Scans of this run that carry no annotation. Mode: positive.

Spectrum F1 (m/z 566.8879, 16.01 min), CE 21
430.9141 | 49
328.3404 | 41
327.3358 | 50
311.3153 | 82
310.3300 | 47
310.3099 | 40
309.3275 | 29
300.3091 | 53
283.2821 | 82
282.2799 | 58
214.2678 | 29
158.9641 | 100
148.1224 | 22

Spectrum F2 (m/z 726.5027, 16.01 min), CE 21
726.5010 | 19
345.6975 | 12
144.9167 | 12
142.1621 | 11
137.1024 | 11
102.1276 | 100
82.9764 | 14

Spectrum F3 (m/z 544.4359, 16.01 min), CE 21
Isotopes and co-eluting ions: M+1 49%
527.1228 | 87
449.3044 | 81
395.8331 | 100
115.9362 | 82
96.0077 | 82
62.9480 | 90

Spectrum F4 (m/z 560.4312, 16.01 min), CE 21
393.7393 | 49
302.2604 | 65
291.8949 | 53
170.1536 | 100
86.8766 | 60
81.9682 | 55
72.0770 | 64
67.8998 | 49
64.9773 | 68

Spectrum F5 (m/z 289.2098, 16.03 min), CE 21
178.5510 | 13
122.8729 | 12
109.4581 | 11
109.2437 | 13
88.1121 | 100
58.9132 | 11
56.1182 | 10
55.3833 | 10

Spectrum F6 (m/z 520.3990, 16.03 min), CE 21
393.5318 | 75
293.1732 | 100
215.5796 | 77
201.8343 | 69
156.5233 | 70
144.7522 | 82
135.4303 | 76
110.1871 | 73
99.7219 | 83
86.5464 | 81
75.2660 | 73
65.3458 | 69
58.1258 | 74

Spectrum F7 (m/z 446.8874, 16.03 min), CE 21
443.7375 | 39
305.1182 | 43
174.9380 | 100
153.9138 | 39
58.9722 | 41
55.0061 | 35
50.0800 | 48

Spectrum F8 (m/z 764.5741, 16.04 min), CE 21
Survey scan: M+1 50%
764.5739 | 36
663.4514 | 1
607.3919 | 1
102.1276 | 100

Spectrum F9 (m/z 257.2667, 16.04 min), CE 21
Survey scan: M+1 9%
257.2668 | 100
196.0053 | 2
195.0119 | 2
168.8474 | 1
150.9377 | 1

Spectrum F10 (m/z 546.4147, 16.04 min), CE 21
344.1210 | 40
297.7103 | 46
269.9759 | 44
156.1381 | 100
142.8928 | 38
128.9478 | 39
75.8746 | 38

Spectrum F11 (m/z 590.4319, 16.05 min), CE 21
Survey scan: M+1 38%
590.4315 | 30
486.4720 | 12
439.2929 | 13
352.4286 | 12
139.1334 | 16
102.1276 | 100
101.9400 | 13

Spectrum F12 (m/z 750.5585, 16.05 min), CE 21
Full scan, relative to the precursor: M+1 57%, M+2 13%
750.5580 | 59
663.4540 | 1
88.1120 | 100

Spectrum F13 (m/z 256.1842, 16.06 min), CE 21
256.1839 | 100
194.0091 | 5
125.1075 | 1
88.0757 | 1

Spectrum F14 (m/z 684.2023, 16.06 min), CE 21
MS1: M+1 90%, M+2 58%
684.2024 | 100
660.6715 | 5
470.5326 | 5
456.0817 | 5
429.0887 | 40
359.0282 | 22
355.0706 | 19
341.0160 | 10
299.0622 | 7
239.0951 | 8
225.0429 | 6
221.0848 | 8
102.1282 | 5
91.0572 | 5

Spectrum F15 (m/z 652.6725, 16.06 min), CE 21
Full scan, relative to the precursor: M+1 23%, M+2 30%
652.6716 | 41
593.6008 | 11
588.5726 | 7
565.5689 | 8
306.1131 | 8
217.7719 | 8
202.0658 | 11
177.0376 | 8
130.8311 | 8
113.9828 | 7
88.1121 | 100

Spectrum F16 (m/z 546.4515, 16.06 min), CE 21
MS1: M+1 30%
461.3084 | 32
373.9937 | 29
372.7098 | 32
191.2010 | 34
158.9642 | 41
158.8439 | 32
156.1386 | 100
155.0803 | 36
151.8615 | 30
105.1109 | 27
99.8607 | 36
84.0778 | 35

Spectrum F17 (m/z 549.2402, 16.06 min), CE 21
413.2665 | 100
366.1387 | 75
304.6742 | 72
107.9053 | 63
74.0968 | 60

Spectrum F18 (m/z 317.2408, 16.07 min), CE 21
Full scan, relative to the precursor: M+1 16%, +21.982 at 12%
136.0604 | 9
109.0406 | 8
102.1276 | 100

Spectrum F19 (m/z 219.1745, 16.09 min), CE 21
219.1743 | 100
177.0909 | 3
168.9990 | 2
164.1610 | 2
160.8728 | 2
89.9309 | 2
82.9449 | 2
58.9764 | 2

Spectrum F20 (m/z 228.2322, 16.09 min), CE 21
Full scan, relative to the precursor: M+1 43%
228.2322 | 100
221.8518 | 3
168.1743 | 22
85.0643 | 3
58.0654 | 3

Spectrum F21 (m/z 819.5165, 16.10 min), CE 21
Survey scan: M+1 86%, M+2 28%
281.9615 | 71
218.0040 | 64
156.1748 | 100
137.9370 | 69
102.9253 | 66

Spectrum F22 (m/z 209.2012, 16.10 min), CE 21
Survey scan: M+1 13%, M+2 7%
209.2010 | 100
149.0233 | 4

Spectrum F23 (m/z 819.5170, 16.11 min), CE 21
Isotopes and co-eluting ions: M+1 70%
816.4456 | 51
231.8989 | 60
158.9644 | 100
102.1280 | 64

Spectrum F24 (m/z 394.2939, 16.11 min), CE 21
394.2984 | 44
359.3728 | 31
341.3488 | 33
209.1171 | 100
203.1646 | 35
151.0279 | 42
147.8789 | 33
71.0856 | 50
53.0463 | 34

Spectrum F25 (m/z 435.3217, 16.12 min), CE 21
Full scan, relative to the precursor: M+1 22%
435.3266 | 100
271.2491 | 32
148.8068 | 28
82.8969 | 28
64.9773 | 32

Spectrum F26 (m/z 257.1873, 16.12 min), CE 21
257.1875 | 100
195.0125 | 1
153.0681 | 2
101.0992 | 1
88.0980 | 1

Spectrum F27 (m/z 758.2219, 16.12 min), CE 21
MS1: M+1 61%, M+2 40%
758.2219 | 100
503.1058 | 16
429.0891 | 16
415.0367 | 14
359.0294 | 16
355.0696 | 20
341.0182 | 10
299.0620 | 33
281.0514 | 17
239.0953 | 5
221.0845 | 7
202.0655 | 7
184.0733 | 5
149.0450 | 7

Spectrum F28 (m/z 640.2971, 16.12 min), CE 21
566.5703 | 16
535.2745 | 16
528.4579 | 18
497.8646 | 16
375.9328 | 15
209.0305 | 18
103.1314 | 24
102.1276 | 100
96.9738 | 15

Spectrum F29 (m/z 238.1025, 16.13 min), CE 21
213.8674 | 37
178.1587 | 42
132.0888 | 96
131.0854 | 96
102.1276 | 100

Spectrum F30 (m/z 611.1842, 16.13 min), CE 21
611.1862 | 100
538.5389 | 24
537.5372 | 30
442.3102 | 26
394.3212 | 25
356.0701 | 83
355.0699 | 48
124.1375 | 25
74.0965 | 40

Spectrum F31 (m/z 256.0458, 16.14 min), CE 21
256.0460 | 100
194.0092 | 60
125.1072 | 9
88.0757 | 7

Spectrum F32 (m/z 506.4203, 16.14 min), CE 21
455.4862 | 100
379.3667 | 99
226.0606 | 90
90.1239 | 93
88.1120 | 99

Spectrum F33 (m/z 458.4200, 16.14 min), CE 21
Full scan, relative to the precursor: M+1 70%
453.4271 | 58
334.0360 | 64
325.3050 | 63
310.7521 | 68
284.3291 | 68
174.9668 | 64
88.1121 | 100
60.0431 | 69

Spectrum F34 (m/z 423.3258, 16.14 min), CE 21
423.3256 | 100
135.5508 | 6
134.3965 | 5
92.1552 | 5
81.6695 | 5
80.8724 | 5
65.4215 | 5
62.9953 | 6
56.2544 | 6

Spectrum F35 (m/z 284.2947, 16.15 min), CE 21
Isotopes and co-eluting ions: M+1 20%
284.2947 | 100
284.0559 | 1

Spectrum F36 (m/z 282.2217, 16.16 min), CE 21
282.2218 | 100
182.1930 | 4
155.9757 | 4

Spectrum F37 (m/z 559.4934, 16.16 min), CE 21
517.4458 | 100
260.0658 | 25
110.9550 | 25
102.9208 | 25

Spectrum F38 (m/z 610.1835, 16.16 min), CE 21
610.1833 | 91
415.0344 | 11
355.0699 | 100
299.0619 | 18
241.1203 | 11
239.0948 | 14
221.0840 | 14
206.8188 | 14
149.0139 | 12
144.1089 | 12
102.9673 | 11
78.9336 | 11
74.0963 | 14

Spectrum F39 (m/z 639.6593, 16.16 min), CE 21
639.6583 | 28
538.5444 | 17
414.4331 | 14
111.0357 | 14
102.1276 | 100
89.8884 | 14
69.0922 | 13

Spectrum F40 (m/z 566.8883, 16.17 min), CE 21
430.9144 | 100
328.3403 | 88
319.0515 | 41
311.3141 | 81
310.3108 | 64
300.3100 | 46
299.3059 | 68
283.2823 | 91
282.2983 | 50
282.2787 | 83
158.9641 | 92
105.8935 | 41

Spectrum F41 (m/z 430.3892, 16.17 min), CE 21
430.3889 | 11
342.0194 | 4
305.3522 | 4
211.9751 | 5
158.9639 | 100
98.9841 | 6
71.9585 | 4
64.9774 | 15
60.0809 | 12

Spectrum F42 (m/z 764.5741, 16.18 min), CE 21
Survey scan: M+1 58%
764.5740 | 37
663.4565 | 1
102.1277 | 100

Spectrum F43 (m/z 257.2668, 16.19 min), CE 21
257.2667 | 100
196.0052 | 2
195.0118 | 3
105.9617 | 1
100.8684 | 1

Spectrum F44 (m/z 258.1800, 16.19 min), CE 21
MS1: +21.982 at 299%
258.1785 | 100
198.1858 | 5
196.0051 | 9
105.0495 | 3
102.8533 | 5
78.9441 | 4
53.8939 | 3

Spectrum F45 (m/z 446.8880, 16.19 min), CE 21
435.9129 | 34
223.8328 | 35
208.8151 | 33
174.9377 | 100
168.1757 | 38
149.0231 | 48
98.0180 | 36

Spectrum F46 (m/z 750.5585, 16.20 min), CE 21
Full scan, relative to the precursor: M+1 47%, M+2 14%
750.5582 | 59
663.4532 | 1
88.1120 | 100

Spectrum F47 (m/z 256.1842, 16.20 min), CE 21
256.1841 | 100
194.0093 | 4
125.1074 | 1
88.0757 | 1

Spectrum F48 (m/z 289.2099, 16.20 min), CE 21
204.2169 | 12
92.9715 | 13
88.1120 | 100
72.0808 | 12

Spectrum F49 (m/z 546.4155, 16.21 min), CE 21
432.9454 | 41
275.0257 | 36
225.0039 | 38
202.8973 | 38
197.1538 | 33
181.1107 | 40
177.7899 | 36
156.1383 | 100
139.0442 | 39
129.1257 | 37
99.9838 | 33
61.0543 | 42
60.9926 | 37

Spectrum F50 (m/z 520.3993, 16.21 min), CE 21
381.1592 | 77
366.8835 | 84
282.0157 | 100
246.8473 | 100
245.2371 | 92
158.9613 | 83
115.9432 | 84

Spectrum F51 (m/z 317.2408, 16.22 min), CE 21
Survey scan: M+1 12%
239.1173 | 9
102.1277 | 100
62.0868 | 9

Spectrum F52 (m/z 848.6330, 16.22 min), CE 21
848.6282 | 44
716.5483 | 45
682.2151 | 46
327.8727 | 56
221.2537 | 48
186.1856 | 100
183.1309 | 62

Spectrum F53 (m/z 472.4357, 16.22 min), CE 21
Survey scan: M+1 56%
438.8184 | 55
309.9691 | 51
143.1054 | 55
102.1277 | 100
58.9284 | 49

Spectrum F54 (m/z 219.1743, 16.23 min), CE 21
219.1743 | 100
207.9192 | 2
194.0078 | 2
144.0992 | 2
133.0374 | 2
92.9027 | 3
73.8789 | 2

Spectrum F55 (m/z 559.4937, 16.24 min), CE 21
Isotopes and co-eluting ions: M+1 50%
452.0670 | 55
380.1347 | 57
268.2143 | 50
170.1540 | 100
158.9642 | 79
147.0816 | 49
104.1096 | 54
102.1277 | 64

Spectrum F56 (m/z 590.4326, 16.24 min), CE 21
590.4305 | 23
451.1520 | 15
378.3123 | 13
151.9650 | 13
127.8988 | 13
102.1275 | 100
64.9774 | 16

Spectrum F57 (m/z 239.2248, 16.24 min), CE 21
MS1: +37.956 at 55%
239.2245 | 10
133.0858 | 9
103.0960 | 9
102.1277 | 100
89.0596 | 12

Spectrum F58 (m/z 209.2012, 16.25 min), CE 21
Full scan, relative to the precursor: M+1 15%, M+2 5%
209.2010 | 100
149.0233 | 4

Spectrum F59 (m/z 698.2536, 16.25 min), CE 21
698.2551 | 100
392.1146 | 21
382.9888 | 20
369.1210 | 47
295.1024 | 37
225.0427 | 28
221.0844 | 43
139.0839 | 17

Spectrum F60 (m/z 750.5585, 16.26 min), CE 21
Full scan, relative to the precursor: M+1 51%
641.6301 | 21
441.0504 | 20
367.6989 | 19
122.8747 | 26
94.8903 | 21
89.1154 | 50
88.1120 | 100
83.0679 | 19

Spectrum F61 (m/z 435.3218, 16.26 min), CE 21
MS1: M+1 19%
435.3257 | 100
302.2590 | 24
124.9394 | 18
118.0104 | 20
63.9451 | 21

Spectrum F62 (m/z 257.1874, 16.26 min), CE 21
257.1876 | 100
196.0056 | 1
195.0125 | 3
92.0403 | 1
78.9087 | 1
71.0858 | 1
61.0637 | 1

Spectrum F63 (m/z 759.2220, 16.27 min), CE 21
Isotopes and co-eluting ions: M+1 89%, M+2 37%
572.0853 | 40
431.0869 | 39
430.0878 | 36
417.0346 | 42
415.0364 | 61
361.0274 | 47
301.0582 | 68
299.0618 | 86
281.0511 | 61
221.0860 | 37
184.0734 | 100
158.9637 | 45
149.0445 | 49
102.1278 | 41

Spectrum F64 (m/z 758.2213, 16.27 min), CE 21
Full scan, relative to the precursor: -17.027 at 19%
758.2215 | 100
503.1076 | 10
429.0885 | 13
415.0366 | 16
359.0280 | 15
355.0709 | 14
341.0159 | 7
327.0324 | 4
299.0618 | 31
281.0512 | 20
239.0949 | 7
225.0430 | 5
221.0848 | 7
149.0449 | 13

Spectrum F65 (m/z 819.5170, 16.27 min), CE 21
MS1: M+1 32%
639.6069 | 79
537.2664 | 75
411.4689 | 81
388.9677 | 100
175.0167 | 77
141.0483 | 79
95.1016 | 78

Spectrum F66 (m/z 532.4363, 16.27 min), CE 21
453.6507 | 31
339.6624 | 27
269.3276 | 29
264.9932 | 26
215.1794 | 27
213.2087 | 25
189.1198 | 27
142.1227 | 100
123.9007 | 30

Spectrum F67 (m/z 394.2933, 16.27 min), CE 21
394.2974 | 71
386.8552 | 43
209.1172 | 100
190.9438 | 38
150.0265 | 59
149.0235 | 67
123.9405 | 42
71.0857 | 57

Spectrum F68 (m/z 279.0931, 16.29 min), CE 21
279.0931 | 12
167.0338 | 39
149.0232 | 100
71.0855 | 8
57.0699 | 6

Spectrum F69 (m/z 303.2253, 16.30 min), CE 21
102.1277 | 100
88.1122 | 10
50.9804 | 6

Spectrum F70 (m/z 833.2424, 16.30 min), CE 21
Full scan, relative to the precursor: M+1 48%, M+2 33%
833.2412 | 100
642.2748 | 9
429.0914 | 9
356.0712 | 20
355.0710 | 25
353.3309 | 10
334.6955 | 9
332.8908 | 10
299.0627 | 16
281.0506 | 12
275.3067 | 11
221.0850 | 15
202.0888 | 15
170.1909 | 20

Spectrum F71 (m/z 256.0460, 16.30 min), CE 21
256.0461 | 100
194.0094 | 61
125.1076 | 8

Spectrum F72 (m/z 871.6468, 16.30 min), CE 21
871.6461 | 13
514.8325 | 10
258.0015 | 9
249.2489 | 11
223.2766 | 9
209.2012 | 100
184.0949 | 11
96.1114 | 10

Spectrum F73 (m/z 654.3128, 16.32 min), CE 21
446.8054 | 19
334.8829 | 22
293.9820 | 24
216.0555 | 22
130.0960 | 24
88.1121 | 100
80.9192 | 20

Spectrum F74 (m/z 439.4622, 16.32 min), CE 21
284.5626 | 77
243.0825 | 98
191.5096 | 86
89.3689 | 76
86.4080 | 100

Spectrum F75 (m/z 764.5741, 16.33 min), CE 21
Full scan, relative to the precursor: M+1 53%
764.5739 | 35
607.3912 | 1
102.1276 | 100

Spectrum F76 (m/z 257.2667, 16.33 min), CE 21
257.2668 | 100
195.0127 | 2
169.9538 | 1
129.0491 | 1
121.8484 | 1

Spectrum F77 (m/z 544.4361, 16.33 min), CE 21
525.9323 | 55
498.4533 | 61
450.6590 | 46
433.6816 | 45
421.1526 | 44
247.8869 | 55
227.0829 | 100
172.0376 | 42
159.0025 | 43
154.1594 | 71
89.8664 | 45
86.9019 | 41
85.0503 | 44
63.0854 | 47

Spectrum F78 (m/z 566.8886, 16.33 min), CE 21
430.9137 | 62
328.3392 | 98
327.3383 | 56
311.3140 | 100
310.3305 | 67
310.3109 | 87
300.3092 | 59
299.3063 | 70
283.2813 | 54
282.2973 | 53
282.2792 | 84
281.2950 | 86
214.8264 | 47
158.9642 | 76

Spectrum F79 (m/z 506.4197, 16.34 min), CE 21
481.8168 | 56
393.2554 | 55
126.0348 | 54
116.1070 | 100
72.1039 | 58

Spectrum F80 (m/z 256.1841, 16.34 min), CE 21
256.1841 | 100
194.0092 | 5
125.1072 | 1
102.0913 | 1
88.0755 | 1

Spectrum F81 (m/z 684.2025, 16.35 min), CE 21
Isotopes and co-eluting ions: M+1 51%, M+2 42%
684.2017 | 100
479.4557 | 5
429.0883 | 44
359.0289 | 25
355.0707 | 30
343.4028 | 5
341.0166 | 17
281.0508 | 5
239.0943 | 6
222.9206 | 5
221.0847 | 11
212.9420 | 5
102.1276 | 5
73.0468 | 12

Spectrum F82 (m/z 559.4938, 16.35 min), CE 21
517.4468 | 100
402.9358 | 55
368.1704 | 55
129.0185 | 49
73.0479 | 52
67.0326 | 55

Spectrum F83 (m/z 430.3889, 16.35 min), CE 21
430.3890 | 8
384.9893 | 4
311.2959 | 5
158.9639 | 100
146.0701 | 4
107.9667 | 4
104.9281 | 5
99.0524 | 5
98.9843 | 7
92.9324 | 5
76.8941 | 4
67.9321 | 5
64.9774 | 12
60.0809 | 10

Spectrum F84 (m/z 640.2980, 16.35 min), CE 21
376.2177 | 22
224.0614 | 19
177.8701 | 17
102.1276 | 100
96.0913 | 26

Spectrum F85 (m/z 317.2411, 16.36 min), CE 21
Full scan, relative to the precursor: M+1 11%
245.8931 | 8
132.9601 | 8
102.1276 | 100
102.0147 | 8
62.0764 | 9

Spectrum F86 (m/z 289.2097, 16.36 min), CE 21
187.6978 | 11
143.1341 | 12
124.6945 | 11
122.3149 | 11
119.1923 | 10
91.2281 | 10
88.1120 | 100
81.7324 | 10
71.1587 | 12
68.5302 | 10
55.9026 | 11
55.3169 | 11
52.6898 | 10

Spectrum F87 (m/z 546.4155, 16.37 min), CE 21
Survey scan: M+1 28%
535.6777 | 36
478.8380 | 39
460.2568 | 37
439.7910 | 34
249.8232 | 34
156.1383 | 100
140.9097 | 34
98.0630 | 33

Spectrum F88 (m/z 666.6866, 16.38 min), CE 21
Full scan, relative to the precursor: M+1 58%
666.6882 | 23
565.5666 | 20
554.3397 | 6
553.3367 | 6
497.2726 | 6
259.7215 | 6
248.8478 | 5
237.1460 | 6
174.1072 | 5
169.8463 | 5
156.8132 | 5
102.1277 | 100

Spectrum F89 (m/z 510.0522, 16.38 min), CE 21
476.4814 | 100
224.0378 | 90
77.8999 | 68
77.8821 | 81

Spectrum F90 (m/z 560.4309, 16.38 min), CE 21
233.8083 | 66
190.2114 | 67
170.1539 | 95
166.8152 | 71
158.9644 | 100
145.1055 | 64

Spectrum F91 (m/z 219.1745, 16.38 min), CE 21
219.1743 | 100
177.0910 | 3
162.7957 | 2
133.0676 | 2

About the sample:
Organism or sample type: Homo sapiens; human cytomegalovirus
Acquired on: Thermo Orbitrap Exploris 240
Sample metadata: treatment: HCMV infection with phosphonoacetic acid; dose: 100 ug/mL; time: 72 hours post infection; method: positive mode, reversed phase C18; material: cultured primary fibroblast cells; strain: primary human foreskin fibroblasts (HFF)
Dataset: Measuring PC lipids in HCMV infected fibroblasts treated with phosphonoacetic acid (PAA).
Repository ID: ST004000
